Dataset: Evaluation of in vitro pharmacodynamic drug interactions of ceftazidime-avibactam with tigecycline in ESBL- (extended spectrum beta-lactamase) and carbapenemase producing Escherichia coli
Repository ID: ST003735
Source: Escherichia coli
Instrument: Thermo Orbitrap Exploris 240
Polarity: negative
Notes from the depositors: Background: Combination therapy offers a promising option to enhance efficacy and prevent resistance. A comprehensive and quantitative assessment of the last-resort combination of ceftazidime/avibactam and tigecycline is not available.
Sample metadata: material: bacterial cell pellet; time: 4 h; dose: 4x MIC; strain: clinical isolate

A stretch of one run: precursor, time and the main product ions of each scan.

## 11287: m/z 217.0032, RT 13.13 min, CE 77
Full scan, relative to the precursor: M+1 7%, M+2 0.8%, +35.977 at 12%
# M/Z, RA
54.148, 0.048
59.014, 1.000
76.272, 0.056
174.993, 0.320

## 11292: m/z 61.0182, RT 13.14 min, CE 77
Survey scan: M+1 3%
# M/Z, RA
61.018, 1.000

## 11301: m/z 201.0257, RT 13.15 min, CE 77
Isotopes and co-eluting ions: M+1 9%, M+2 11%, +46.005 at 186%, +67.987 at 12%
# M/Z, RA
59.014, 1.000
139.084, 0.048
157.036, 0.099
198.077, 0.051
201.026, 0.061

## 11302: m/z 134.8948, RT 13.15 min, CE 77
# M/Z, RA
54.972, 0.023
57.905, 0.022
74.877, 0.021
99.926, 0.131
134.895, 1.000

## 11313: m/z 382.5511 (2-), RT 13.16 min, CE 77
# M/Z, RA
134.048, 1.000
263.015, 0.495
272.051, 0.474
615.414, 0.513

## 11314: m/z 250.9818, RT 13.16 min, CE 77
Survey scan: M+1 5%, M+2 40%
# M/Z, RA
51.559, 0.901
70.243, 0.904
70.957, 0.923
80.164, 0.966
111.765, 0.854
222.996, 1.000

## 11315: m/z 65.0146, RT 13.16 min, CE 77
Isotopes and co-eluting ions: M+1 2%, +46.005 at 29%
# M/Z, RA
65.015, 1.000

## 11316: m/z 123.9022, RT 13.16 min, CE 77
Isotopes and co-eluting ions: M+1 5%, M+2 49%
# M/Z, RA
41.411, 0.104
43.161, 0.104
45.079, 0.097
45.355, 0.094
123.902, 1.000

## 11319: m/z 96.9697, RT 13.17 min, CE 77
# M/Z, RA
78.959, 1.000
96.970, 0.274

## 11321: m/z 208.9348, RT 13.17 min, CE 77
# M/Z, RA
101.873, 0.771
187.663, 0.829
190.478, 1.000

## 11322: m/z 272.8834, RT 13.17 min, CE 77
# M/Z, RA
66.002, 0.056
99.926, 0.303
116.929, 1.000
122.055, 0.056
254.873, 0.070
272.883, 0.128

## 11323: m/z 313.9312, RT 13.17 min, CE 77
# M/Z, RA
61.988, 1.000
72.003, 0.166
90.927, 0.164
191.843, 0.172
205.160, 0.163

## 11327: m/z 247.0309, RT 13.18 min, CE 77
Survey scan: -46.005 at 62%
# M/Z, RA
64.953, 0.256
68.964, 0.084
77.011, 0.730
90.032, 0.173
124.020, 1.000
155.992, 0.110

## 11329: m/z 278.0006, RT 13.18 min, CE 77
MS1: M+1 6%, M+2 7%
# M/Z, RA
68.218, 1.000
69.115, 0.990

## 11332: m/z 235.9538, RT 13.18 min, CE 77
# M/Z, RA
56.436, 0.383
59.014, 1.000
106.356, 0.364
196.294, 0.418

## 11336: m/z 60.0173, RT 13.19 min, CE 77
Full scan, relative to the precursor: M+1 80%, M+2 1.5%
# M/Z, RA
60.017, 1.000

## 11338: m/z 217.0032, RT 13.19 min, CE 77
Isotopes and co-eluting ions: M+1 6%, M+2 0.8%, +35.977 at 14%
# M/Z, RA
50.002, 0.042
59.014, 1.000
78.960, 0.044
174.992, 0.238
217.002, 0.072

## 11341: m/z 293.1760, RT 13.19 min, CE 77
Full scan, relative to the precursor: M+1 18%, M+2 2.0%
# M/Z, RA
71.014, 0.083
220.148, 0.482
221.155, 1.000
227.273, 0.077
236.105, 0.605
274.882, 0.109

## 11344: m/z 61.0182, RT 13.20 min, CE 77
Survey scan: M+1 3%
# M/Z, RA
61.018, 1.000

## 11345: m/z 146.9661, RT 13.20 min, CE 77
# M/Z, RA
45.994, 0.038
57.035, 0.025
61.988, 1.000
129.020, 0.062

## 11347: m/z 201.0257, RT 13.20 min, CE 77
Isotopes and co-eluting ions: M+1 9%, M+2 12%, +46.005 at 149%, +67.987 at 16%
# M/Z, RA
59.014, 1.000
69.998, 0.049
163.962, 0.052
201.026, 0.059

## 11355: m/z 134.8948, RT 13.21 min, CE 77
# M/Z, RA
46.010, 0.021
99.926, 0.138
134.895, 1.000

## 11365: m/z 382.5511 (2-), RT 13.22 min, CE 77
# M/Z, RA
86.534, 0.588
86.595, 0.392
94.431, 0.487
96.318, 0.429
134.048, 1.000
156.465, 0.430
394.684, 0.467

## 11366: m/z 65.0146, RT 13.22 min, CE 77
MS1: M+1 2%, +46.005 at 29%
# M/Z, RA
65.015, 1.000

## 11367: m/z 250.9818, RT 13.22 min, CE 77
# M/Z, RA
51.080, 0.841
60.927, 0.945
102.201, 0.890
152.005, 1.000
213.404, 0.974

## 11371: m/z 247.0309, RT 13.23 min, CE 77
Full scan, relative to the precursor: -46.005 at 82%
# M/Z, RA
64.953, 0.440
77.011, 0.997
80.895, 0.168
90.032, 0.271
124.020, 1.000
206.849, 0.209

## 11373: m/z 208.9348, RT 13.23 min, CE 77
# M/Z, RA
48.795, 0.974
79.742, 0.941
99.329, 0.965
114.862, 0.971
129.816, 1.000
138.402, 0.978
174.324, 0.989
188.135, 0.940

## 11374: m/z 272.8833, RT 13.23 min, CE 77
# M/Z, RA
77.670, 0.083
99.926, 0.385
116.929, 1.000
150.744, 0.076
158.507, 0.073
205.551, 0.071
272.885, 0.162

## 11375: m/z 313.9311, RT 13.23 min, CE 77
# M/Z, RA
52.060, 0.171
61.988, 1.000
95.203, 0.162
129.448, 0.162
236.555, 0.168

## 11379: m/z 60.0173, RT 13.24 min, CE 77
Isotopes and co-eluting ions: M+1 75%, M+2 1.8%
# M/Z, RA
60.017, 1.000

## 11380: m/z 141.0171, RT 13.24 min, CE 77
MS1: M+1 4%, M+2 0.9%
# M/Z, RA
59.014, 1.000

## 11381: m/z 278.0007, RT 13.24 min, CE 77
# M/Z, RA
61.988, 1.000
93.012, 0.645
195.935, 0.658
236.223, 0.661

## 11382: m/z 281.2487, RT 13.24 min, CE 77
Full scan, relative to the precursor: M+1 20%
# M/Z, RA
85.106, 0.199
125.033, 0.146
172.008, 0.144
281.251, 1.000

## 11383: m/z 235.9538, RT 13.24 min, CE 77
# M/Z, RA
57.146, 0.622
59.014, 1.000
67.896, 0.537
110.702, 0.476

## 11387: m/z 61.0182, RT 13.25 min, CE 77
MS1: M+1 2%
# M/Z, RA
61.018, 1.000

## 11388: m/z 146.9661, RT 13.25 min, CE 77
# M/Z, RA
45.994, 0.041
61.988, 1.000
128.134, 0.015
129.020, 0.030

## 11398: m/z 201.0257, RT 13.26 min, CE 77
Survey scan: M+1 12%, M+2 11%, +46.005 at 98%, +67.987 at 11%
# M/Z, RA
49.931, 0.036
59.014, 1.000
157.036, 0.056
201.026, 0.041

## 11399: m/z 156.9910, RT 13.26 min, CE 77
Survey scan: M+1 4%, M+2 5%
# M/Z, RA
41.353, 0.068
44.231, 0.088
44.486, 0.076
49.872, 0.084
59.014, 1.000
66.086, 0.071
67.779, 0.078

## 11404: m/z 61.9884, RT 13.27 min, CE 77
# M/Z, RA
45.994, 0.065
61.988, 1.000

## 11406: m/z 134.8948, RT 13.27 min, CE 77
# M/Z, RA
99.926, 0.142
134.895, 1.000

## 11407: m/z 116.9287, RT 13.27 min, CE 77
# M/Z, RA
73.030, 0.135
99.009, 0.028
99.926, 0.377
116.929, 1.000

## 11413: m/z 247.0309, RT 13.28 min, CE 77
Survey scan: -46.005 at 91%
# M/Z, RA
64.953, 0.240
77.011, 0.652
124.020, 1.000
188.985, 0.134

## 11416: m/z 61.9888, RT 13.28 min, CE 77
# M/Z, RA
45.994, 0.077
61.988, 1.000

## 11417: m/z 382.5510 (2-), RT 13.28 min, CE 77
# M/Z, RA
84.479, 0.415
86.631, 0.450
134.047, 1.000
138.868, 0.433
142.116, 0.394
394.739, 0.539
728.829, 0.437

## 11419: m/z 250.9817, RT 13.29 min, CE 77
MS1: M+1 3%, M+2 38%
# M/Z, RA
52.571, 0.848
53.511, 0.793
65.706, 0.792
108.244, 1.000
125.272, 0.865

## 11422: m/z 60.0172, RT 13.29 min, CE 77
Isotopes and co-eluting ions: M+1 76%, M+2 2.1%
# M/Z, RA
60.017, 1.000

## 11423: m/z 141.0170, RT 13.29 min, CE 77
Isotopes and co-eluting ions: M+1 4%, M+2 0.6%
# M/Z, RA
59.014, 1.000

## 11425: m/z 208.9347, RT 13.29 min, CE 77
# M/Z, RA
60.145, 0.915
66.910, 1.000
71.059, 0.841

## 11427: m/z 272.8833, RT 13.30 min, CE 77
# M/Z, RA
99.926, 0.395
116.929, 1.000
236.861, 0.075
272.886, 0.096

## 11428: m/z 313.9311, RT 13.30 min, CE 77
# M/Z, RA
56.012, 0.125
61.989, 1.000
65.894, 0.137
265.294, 0.158

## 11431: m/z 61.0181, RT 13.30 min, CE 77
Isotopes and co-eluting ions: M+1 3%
# M/Z, RA
61.018, 1.000

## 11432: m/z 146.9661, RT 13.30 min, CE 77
# M/Z, RA
45.994, 0.032
61.988, 1.000
85.030, 0.025
129.019, 0.059

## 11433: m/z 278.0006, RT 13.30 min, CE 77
# M/Z, RA
61.988, 0.956
83.977, 0.833
126.044, 0.773
131.626, 0.859
135.627, 1.000

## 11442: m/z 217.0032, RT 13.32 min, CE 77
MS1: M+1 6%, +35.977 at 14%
# M/Z, RA
59.014, 1.000
95.919, 0.047
174.992, 0.223
217.003, 0.061

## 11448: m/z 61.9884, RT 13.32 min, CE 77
# M/Z, RA
45.994, 0.067
61.988, 1.000

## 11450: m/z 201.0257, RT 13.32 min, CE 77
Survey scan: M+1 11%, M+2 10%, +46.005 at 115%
# M/Z, RA
50.655, 0.040
51.682, 0.044
59.014, 1.000
77.056, 0.044
78.959, 0.045
79.683, 0.054

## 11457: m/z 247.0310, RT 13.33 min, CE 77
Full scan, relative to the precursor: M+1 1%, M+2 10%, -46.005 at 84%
# M/Z, RA
64.953, 0.276
77.011, 0.950
124.020, 1.000
155.991, 0.119
168.209, 0.152
237.794, 0.112

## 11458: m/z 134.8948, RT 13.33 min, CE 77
# M/Z, RA
74.007, 0.021
74.954, 0.020
99.926, 0.148
134.895, 1.000

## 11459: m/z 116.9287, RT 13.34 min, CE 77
# M/Z, RA
45.020, 0.020
73.029, 0.151
99.009, 0.040
99.926, 0.257
116.929, 1.000

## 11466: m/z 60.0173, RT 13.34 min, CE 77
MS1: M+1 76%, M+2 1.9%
# M/Z, RA
60.017, 1.000
